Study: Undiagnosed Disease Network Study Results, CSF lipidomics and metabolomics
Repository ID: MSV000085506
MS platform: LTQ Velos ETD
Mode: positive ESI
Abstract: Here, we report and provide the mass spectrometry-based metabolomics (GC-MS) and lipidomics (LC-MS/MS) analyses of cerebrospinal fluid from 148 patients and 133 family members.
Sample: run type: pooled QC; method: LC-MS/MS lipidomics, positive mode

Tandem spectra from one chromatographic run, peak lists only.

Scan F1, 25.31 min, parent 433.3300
85.094 471
127.155 717
141.114 834
149.037 186
275.105 996
289.109 999
293.150 285
307.147 191
320.875 90
322.935 90
373.082 83
375.181 83
415.376 202
416.314 146

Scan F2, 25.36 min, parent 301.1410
301.046 5
301.093 8
301.146 999
301.203 8
301.249 5

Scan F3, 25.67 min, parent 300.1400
168.083 370
170.899 149
188.191 126
213.144 217
214.934 249
222.873 242
240.155 442
244.998 555
254.133 148
255.279 569
264.125 301
272.159 267
282.273 999
283.268 991

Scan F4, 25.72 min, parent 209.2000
83.099 38
149.011 999
167.067 599
191.035 995
209.197 181

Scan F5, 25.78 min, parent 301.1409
301.077 6
301.146 999
301.204 7
301.219 6
301.251 5

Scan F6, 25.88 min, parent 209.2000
100.136 176
139.106 400
149.030 999
167.103 554
182.211 510
191.049 933

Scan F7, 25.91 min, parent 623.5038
297.090 111
353.209 489
511.336 98
561.275 42
563.189 140
565.259 185
566.214 61
567.400 999
587.445 59
588.127 47
605.455 140
606.355 84
614.868 169
615.565 41

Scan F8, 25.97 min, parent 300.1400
194.077 62
195.140 521
211.146 89
212.117 186
220.984 114
225.175 141
237.186 98
243.297 59
244.226 81
245.173 605
257.056 70
270.223 102
282.272 668
283.128 999

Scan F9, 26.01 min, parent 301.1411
301.046 5
301.077 7
301.146 999

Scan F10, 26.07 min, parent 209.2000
100.121 123
139.183 354
149.023 893
152.067 61
153.199 83
167.009 484
182.202 470
190.989 999

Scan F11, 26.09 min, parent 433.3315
85.112 445
127.060 711
141.089 849
149.049 195
275.151 999
289.095 979
293.231 306
307.156 241
320.876 125
323.061 91
373.151 92
375.293 75
415.353 158
416.278 209

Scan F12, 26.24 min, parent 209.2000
139.104 295
149.059 739
152.143 67
153.106 98
167.036 383
182.222 553
191.061 999
